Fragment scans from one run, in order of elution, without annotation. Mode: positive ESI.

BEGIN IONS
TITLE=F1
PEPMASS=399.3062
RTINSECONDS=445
95.084 75
99.081 48
121.099 30
131.089 47
144.934 36
151.147 62
154.124 32
163.109 28
167.074 33
173.095 49
176.130 61
178.134 49
178.170 64
191.185 34
195.110 60
195.139 30
209.130 32
211.153 91
251.170 50
259.049 39
263.232 36
266.263 36
287.203 39
311.285 96
312.209 35
341.291 41
365.273 60
379.310 82
381.252 42
382.323 34
383.333 40
385.313 28
397.200 35
397.272 100
397.304 79
397.329 90
END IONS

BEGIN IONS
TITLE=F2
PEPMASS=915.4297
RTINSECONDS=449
259.036 7
315.094 13
499.243 8
527.227 6
601.310 100
602.313 27
603.322 5
END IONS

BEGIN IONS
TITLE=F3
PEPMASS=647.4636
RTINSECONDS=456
121.105 5
122.064 7
187.133 5
203.179 5
213.127 8
225.134 5
239.018 5
250.087 5
253.146 5
265.149 5
277.117 4
277.220 5
281.129 5
315.057 5
322.175 5
333.219 7
337.000 11
337.104 95
337.212 5
337.268 8
353.257 6
354.263 5
367.345 4
391.251 8
450.327 5
459.322 5
467.393 4
489.334 4
529.307 5
571.262 8
579.393 5
644.353 8
645.353 4
645.400 8
645.468 10
647.457 100
END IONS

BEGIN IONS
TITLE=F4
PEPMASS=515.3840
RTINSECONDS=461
81.075 30
99.124 33
150.080 34
185.123 30
201.164 32
213.114 100
214.115 45
217.200 33
227.164 45
231.122 83
233.179 30
235.155 32
271.211 33
286.253 31
299.042 32
305.179 33
309.272 40
315.245 29
318.240 35
325.282 28
339.274 30
339.296 35
340.291 40
348.222 34
359.260 30
371.214 44
423.346 54
459.170 29
471.231 28
477.374 46
495.369 55
496.310 38
496.366 29
496.409 34
513.282 32
513.358 38
END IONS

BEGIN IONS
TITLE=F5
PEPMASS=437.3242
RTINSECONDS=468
91.061 12
95.078 10
96.080 13
109.095 13
133.087 9
135.114 10
139.108 13
155.108 12
168.139 12
174.129 9
185.134 14
209.112 11
217.182 10
224.199 9
227.156 12
227.177 10
239.146 9
245.147 9
252.191 12
283.266 10
303.233 10
311.264 22
320.221 9
324.265 10
333.250 9
341.314 11
398.301 12
418.317 12
419.364 12
421.300 18
422.375 9
425.177 9
435.288 10
435.329 15
435.369 12
437.327 100
END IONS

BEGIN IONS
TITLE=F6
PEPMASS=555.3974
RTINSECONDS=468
101.059 50
125.091 20
136.117 23
137.100 22
171.096 37
183.180 18
201.164 25
227.171 18
245.143 30
257.093 31
261.096 21
265.180 18
283.052 28
299.147 40
301.164 45
313.264 100
314.290 22
317.196 27
325.233 20
333.250 18
356.231 29
357.295 21
381.220 18
399.186 20
399.284 21
407.281 21
430.252 23
512.429 19
536.435 18
537.371 31
538.380 19
552.320 69
552.396 22
553.320 35
553.354 26
553.422 24
END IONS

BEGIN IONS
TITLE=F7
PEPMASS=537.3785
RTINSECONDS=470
109.104 19
151.091 18
155.088 19
159.108 22
161.102 19
163.105 14
168.111 19
187.022 21
189.106 18
211.043 20
227.141 21
229.128 15
233.082 15
239.134 20
242.186 18
253.159 22
259.092 18
261.128 14
267.152 17
289.267 21
312.268 15
319.218 25
325.189 16
333.214 21
337.256 20
379.257 16
455.158 16
481.251 21
513.364 18
519.351 17
519.437 19
523.381 19
534.341 19
535.191 15
535.355 59
537.386 100
END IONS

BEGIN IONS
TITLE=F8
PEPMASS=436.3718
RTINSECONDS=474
101.101 19
135.107 4
137.098 14
153.092 17
167.135 13
207.201 12
208.170 13
233.088 15
239.149 21
250.262 18
262.213 11
262.259 26
266.019 5
284.250 12
289.214 16
289.942 6
290.264 15
311.240 6
313.899 6
353.294 13
358.320 9
388.322 18
388.353 21
389.370 12
400.345 9
406.299 13
406.339 3
406.372 12
416.334 8
419.380 12
422.363 11
434.331 11
436.377 100
END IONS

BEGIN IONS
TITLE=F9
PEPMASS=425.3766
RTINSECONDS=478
95.086 34
107.090 15
109.087 15
111.074 14
121.106 16
147.122 16
149.130 16
161.135 14
165.136 15
173.136 23
177.167 15
180.932 16
187.137 19
201.119 16
203.179 31
205.193 16
209.027 16
209.132 18
227.130 31
227.172 21
228.172 14
231.193 18
255.220 14
269.214 25
299.229 15
301.244 20
315.299 16
338.240 16
355.250 15
407.377 37
408.342 17
408.388 18
423.264 20
423.298 18
423.343 28
425.371 100
END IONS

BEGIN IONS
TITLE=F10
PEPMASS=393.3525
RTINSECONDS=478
81.071 59
109.092 41
133.085 52
145.100 49
147.120 100
149.019 52
157.087 61
157.100 49
171.108 57
172.138 73
183.131 88
192.183 21
197.058 46
227.141 56
229.284 22
251.172 48
253.157 59
262.056 22
267.199 57
272.294 22
278.194 65
285.256 56
287.273 59
295.190 55
295.239 100
308.291 62
311.270 50
373.339 100
375.281 85
377.261 83
391.166 43
391.293 65
END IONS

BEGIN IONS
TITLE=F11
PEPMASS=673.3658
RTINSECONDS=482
108.088 8
117.093 24
137.106 12
173.079 9
192.125 9
195.065 9
196.146 10
203.126 11
225.139 8
226.169 9
277.015 10
279.147 9
284.253 9
291.200 12
327.182 9
337.088 8
343.171 8
386.227 10
389.243 10
407.197 26
408.196 15
425.242 8
437.358 9
459.424 10
503.267 10
515.230 8
549.320 8
581.317 8
617.868 10
620.405 10
625.372 8
670.474 13
670.593 9
670.966 9
671.456 24
673.358 100
END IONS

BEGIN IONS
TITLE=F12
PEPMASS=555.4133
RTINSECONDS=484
109.093 7
110.086 10
145.117 7
157.013 7
199.176 9
210.172 9
235.131 9
239.145 7
253.130 10
271.153 6
277.141 8
324.230 9
325.220 13
339.288 9
353.259 14
353.297 9
354.281 7
363.242 9
368.294 7
370.221 11
386.191 9
393.197 6
407.291 6
408.284 10
411.400 6
415.253 10
439.164 5
444.291 8
459.324 8
485.352 13
521.432 10
535.395 9
552.321 5
553.316 12
553.395 13
555.419 100
END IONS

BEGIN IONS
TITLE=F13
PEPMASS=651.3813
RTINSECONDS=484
93.073 14
101.090 14
107.083 16
108.092 17
111.068 15
117.091 23
137.095 19
166.128 20
171.100 19
171.139 19
177.131 14
181.084 16
219.098 13
233.179 37
242.144 15
278.961 24
278.992 54
279.206 18
279.993 18
285.083 13
291.227 13
296.993 17
305.128 13
337.108 100
365.190 15
381.322 16
483.359 13
507.364 18
521.235 30
523.122 14
577.314 25
579.292 13
579.368 15
630.454 16
648.384 18
649.440 17
END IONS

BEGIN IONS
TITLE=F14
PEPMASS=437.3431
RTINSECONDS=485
139.110 2
143.008 2
152.055 2
159.022 3
159.120 2
161.135 2
169.084 2
171.085 2
173.134 2
175.142 2
191.168 2
199.144 2
203.146 2
227.100 2
229.193 3
231.180 2
243.054 2
249.222 3
253.180 3
263.176 3
271.246 3
298.251 2
301.215 2
328.240 2
353.241 3
363.266 2
365.337 3
392.270 2
401.317 2
403.356 2
419.329 2
420.291 3
420.356 2
421.344 2
435.330 3
437.342 100
END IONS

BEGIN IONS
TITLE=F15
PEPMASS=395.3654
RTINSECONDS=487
85.101 100
92.057 49
105.061 66
133.104 49
139.140 38
145.083 37
145.110 72
147.118 54
159.122 71
161.127 34
175.150 56
177.164 63
187.146 51
199.142 64
201.166 96
205.202 84
211.158 43
217.197 51
239.226 53
253.179 43
253.204 56
263.237 77
265.265 31
277.250 47
287.263 40
295.245 53
313.291 51
316.310 56
334.225 35
337.088 43
337.210 45
375.275 43
377.286 39
377.341 52
393.299 30
393.333 52
END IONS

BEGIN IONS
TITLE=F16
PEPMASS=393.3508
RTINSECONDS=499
81.059 12
81.068 9
93.059 9
97.094 11
107.083 14
111.124 14
119.087 13
123.109 18
133.095 9
139.146 22
157.081 20
157.101 26
158.102 8
162.135 8
166.169 11
171.099 9
184.126 12
199.148 9
200.145 11
202.096 8
212.153 10
215.170 9
240.174 10
253.190 10
254.251 10
279.241 9
287.243 9
299.238 8
300.281 11
309.262 32
310.278 10
333.303 10
355.271 10
376.321 11
391.328 16
393.355 100
END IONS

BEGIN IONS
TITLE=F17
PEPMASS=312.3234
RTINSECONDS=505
127.112 25
142.127 5
149.059 30
163.094 21
211.174 17
236.955 21
275.203 15
278.257 7
285.022 11
312.323 100
END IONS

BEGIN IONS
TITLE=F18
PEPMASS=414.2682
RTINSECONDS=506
105.068 14
123.112 14
131.090 15
133.101 11
139.140 11
151.115 14
157.104 12
159.115 66
161.134 33
163.107 15
171.111 15
173.124 28
175.158 13
179.140 19
187.152 20
189.145 16
189.161 15
199.143 13
201.164 12
205.160 21
213.163 19
233.222 18
241.193 12
247.228 14
255.212 23
256.214 16
259.243 12
273.216 12
282.219 12
353.316 20
395.372 100
396.325 24
396.377 48
412.307 22
412.370 60
414.273 15
END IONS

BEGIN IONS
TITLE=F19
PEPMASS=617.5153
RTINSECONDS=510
95.087 42
119.079 36
125.096 58
159.098 35
159.124 56
169.064 40
169.118 39
185.133 48
191.178 33
197.121 56
199.117 35
207.076 38
249.101 33
269.191 51
271.248 33
283.263 42
309.285 70
319.255 38
321.281 60
323.258 36
333.168 35
338.223 38
417.382 46
420.266 38
491.445 36
505.400 44
506.418 35
519.473 48
565.437 43
599.516 40
600.507 35
601.623 45
615.395 55
615.437 58
615.486 100
615.572 38
END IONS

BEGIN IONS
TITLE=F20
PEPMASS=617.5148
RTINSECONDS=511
107.088 17
109.107 11
121.065 14
161.133 16
169.098 11
175.100 13
183.074 11
185.126 13
189.113 14
219.170 12
219.195 12
225.165 12
260.223 12
267.194 16
269.183 13
283.186 11
289.288 13
315.306 13
317.325 14
319.207 16
319.227 18
331.144 12
333.244 11
352.902 12
399.317 11
401.357 23
413.348 14
421.255 11
431.350 11
448.333 12
574.457 11
614.433 17
615.292 14
615.390 13
615.477 30
617.522 100
END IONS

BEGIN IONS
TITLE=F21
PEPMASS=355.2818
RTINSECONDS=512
93.074 100
114.074 97
245.230 59
264.249 100
265.228 98
284.210 88
312.333 72
319.199 71
331.256 55
353.241 74
353.317 74
353.355 97
END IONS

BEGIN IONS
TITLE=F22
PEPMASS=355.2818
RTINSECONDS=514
127.013 18
139.073 11
226.207 6
270.249 14
314.903 10
335.299 13
349.937 6
353.154 15
353.255 18
355.281 100
END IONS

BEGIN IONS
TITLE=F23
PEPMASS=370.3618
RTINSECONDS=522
97.088 50
128.105 37
133.085 46
137.128 39
146.096 27
163.131 100
170.159 52
175.152 43
280.034 57
335.315 45
352.355 84
353.842 20
368.283 29
368.359 90
END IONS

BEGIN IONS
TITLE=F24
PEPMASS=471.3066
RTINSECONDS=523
135.122 6
137.128 10
141.138 6
166.162 4
189.111 6
251.196 6
263.251 6
274.132 6
321.351 6
323.125 8
387.245 6
431.381 5
456.002 3
468.392 13
468.815 2
469.313 5
471.309 100
END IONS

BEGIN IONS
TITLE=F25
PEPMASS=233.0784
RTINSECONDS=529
178.833 37
209.032 100
END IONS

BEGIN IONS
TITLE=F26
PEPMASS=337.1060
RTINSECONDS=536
163.153 4
170.146 3
191.146 3
230.928 2
241.128 3
283.996 2
301.184 4
303.191 1
303.287 4
321.234 3
321.311 3
333.406 2
334.101 2
337.103 100
END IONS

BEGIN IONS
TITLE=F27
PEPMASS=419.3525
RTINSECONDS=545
90.888 7
111.120 16
141.058 13
153.053 53
273.123 17
311.212 18
320.196 20
361.907 4
416.360 14
417.242 12
419.357 100
END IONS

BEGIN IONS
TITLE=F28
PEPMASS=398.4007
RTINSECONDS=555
95.085 8
133.090 5
189.159 5
228.171 7
253.169 6
265.254 5
276.274 10
285.249 5
306.193 7
311.302 8
312.237 10
360.270 8
382.421 8
392.369 3
396.351 25
398.401 100
END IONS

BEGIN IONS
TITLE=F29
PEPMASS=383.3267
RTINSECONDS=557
84.949 3
92.044 11
107.083 8
161.061 8
167.170 8
237.251 10
243.174 8
298.141 10
310.230 4
325.266 7
327.040 7
355.665 3
363.260 8
368.396 10
381.212 11
383.328 100
END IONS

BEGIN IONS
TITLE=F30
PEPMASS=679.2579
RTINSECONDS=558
103.039 8
133.089 11
135.096 11
183.111 9
217.128 12
228.113 9
233.239 9
239.221 8
258.203 10
261.120 11
263.245 8
273.267 9
279.220 10
283.268 17
290.180 11
304.239 12
335.193 8
337.105 58
365.072 16
365.139 100
365.201 9
365.244 8
366.135 24
366.168 15
367.143 14
399.314 8
423.196 13
491.373 10
493.277 9
523.365 9
662.594 11
675.497 12
676.474 10
676.509 15
677.522 18
677.581 10
END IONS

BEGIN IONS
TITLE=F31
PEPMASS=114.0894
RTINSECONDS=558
97.059 19
114.091 100
END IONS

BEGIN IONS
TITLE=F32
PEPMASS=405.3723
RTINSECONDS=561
95.087 22
137.065 16
139.083 9
163.066 24
165.073 16
173.038 12
181.095 22
195.146 17
205.194 3
209.153 33
224.169 15
277.179 13
279.225 6
294.246 19
307.261 21
350.329 5
353.242 10
388.252 11
389.294 10
403.222 13
403.317 13
405.372 100
END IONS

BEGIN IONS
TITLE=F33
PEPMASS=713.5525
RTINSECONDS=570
99.084 7
117.086 10
125.089 7
168.103 7
169.125 7
176.136 7
193.129 5
193.192 7
197.119 13
215.149 8
233.156 6
233.173 6
234.143 6
255.147 8
262.254 5
295.187 6
309.335 6
311.271 5
321.269 5
331.193 7
384.292 6
389.189 8
412.430 6
435.257 6
447.236 8
447.287 10
456.287 6
514.335 6
545.359 6
561.371 6
564.379 6
603.404 9
680.447 7
710.610 7
711.545 9
713.548 100
END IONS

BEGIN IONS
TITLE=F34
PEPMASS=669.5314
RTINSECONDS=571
87.048 4
183.176 4
227.126 8
240.150 5
249.193 6
264.222 5
267.143 8
280.263 9
303.222 4
321.219 4
325.191 4
332.214 6
337.226 5
365.091 5
365.133 8
381.236 6
383.238 4
385.188 4
398.176 5
409.269 6
410.221 5
423.280 4
471.358 7
493.096 4
503.038 5
523.399 4
634.595 3
649.465 5
650.445 3
653.589 8
656.548 4
666.337 3
667.396 6
667.484 5
667.558 4
669.528 100
END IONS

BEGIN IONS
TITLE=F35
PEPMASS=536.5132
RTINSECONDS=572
193.197 9
222.190 13
224.160 10
238.156 12
250.248 13
253.122 8
256.221 9
260.782 10
262.186 13
262.250 100
263.196 14
263.252 42
265.308 9
266.953 12
269.923 5
280.216 14
280.262 42
281.252 11
281.282 18
282.279 14
337.813 9
385.168 8
404.822 15
406.793 14
475.362 11
487.786 10
500.446 6
500.484 19
518.415 17
518.495 99
518.563 6
519.422 17
519.487 21
520.417 9
520.467 12
520.504 9
END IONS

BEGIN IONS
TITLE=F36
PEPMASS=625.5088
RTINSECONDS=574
97.062 10
139.139 8
145.101 11
159.122 9
167.098 10
221.122 6
277.166 11
278.188 7
279.235 9
295.222 4
309.272 7
311.254 7
313.269 6
320.874 6
337.250 8
337.274 16
369.228 11
369.326 6
371.211 11
395.257 6
411.361 9
461.406 10
475.995 5
481.394 8
514.234 6
539.629 4
591.472 9
593.472 4
606.554 8
607.512 5
615.438 4
622.490 13
622.583 5
623.471 4
623.511 4
625.501 100
END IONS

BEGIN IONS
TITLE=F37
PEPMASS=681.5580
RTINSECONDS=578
97.065 9
171.113 8
189.119 7
209.165 8
239.134 10
253.189 7
260.236 7
263.264 9
282.203 9
284.264 8
294.225 7
337.083 16
337.118 17
338.106 12
355.190 9
365.127 78
366.037 8
366.127 37
396.312 6
399.225 8
407.234 7
411.389 11
425.219 7
426.253 11
493.384 6
494.387 8
507.305 6
508.398 11
510.403 7
661.404 7
663.453 11
664.634 10
665.612 13
670.015 7
679.553 20
681.550 100
END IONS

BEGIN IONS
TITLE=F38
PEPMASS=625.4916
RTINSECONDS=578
183.094 10
187.178 7
229.125 3
243.084 8
250.257 7
251.192 8
279.184 9
279.232 7
280.241 5
323.214 9
331.950 11
333.303 4
335.241 4
349.964 11
353.247 5
353.275 5
354.263 8
367.199 4
370.244 5
394.032 6
412.320 10
445.195 4
448.284 7
451.300 8
466.324 6
494.382 5
496.995 6
565.437 5
579.342 10
588.453 5
589.287 6
622.038 11
623.426 5
623.475 7
623.543 12
625.487 100
END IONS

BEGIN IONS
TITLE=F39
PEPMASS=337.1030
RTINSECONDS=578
97.003 3
128.972 2
160.188 2
165.119 8
188.241 2
322.295 1
335.370 2
337.106 100
END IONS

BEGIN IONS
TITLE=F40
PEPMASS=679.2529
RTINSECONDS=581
96.868 10
171.114 11
189.116 8
239.161 7
241.214 7
283.265 22
284.184 5
284.258 15
285.282 8
305.127 6
329.222 5
337.032 7
337.108 31
338.094 14
365.023 6
365.134 100
366.144 29
367.145 9
368.127 9
397.119 5
399.284 5
439.211 5
443.438 7
477.378 10
493.377 6
494.358 5
509.375 6
521.381 7
521.502 7
544.392 7
577.466 8
663.507 5
676.480 7
676.594 12
677.511 25
677.631 10
END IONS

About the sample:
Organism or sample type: Homo sapiens
Mass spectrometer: maXis
Study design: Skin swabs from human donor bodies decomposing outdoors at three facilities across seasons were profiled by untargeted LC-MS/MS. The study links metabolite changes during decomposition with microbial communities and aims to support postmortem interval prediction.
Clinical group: deceased
Treatment: decomposition of donor body outdoors
Method: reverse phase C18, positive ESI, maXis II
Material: skin swab
Extract: 80% methanol
Data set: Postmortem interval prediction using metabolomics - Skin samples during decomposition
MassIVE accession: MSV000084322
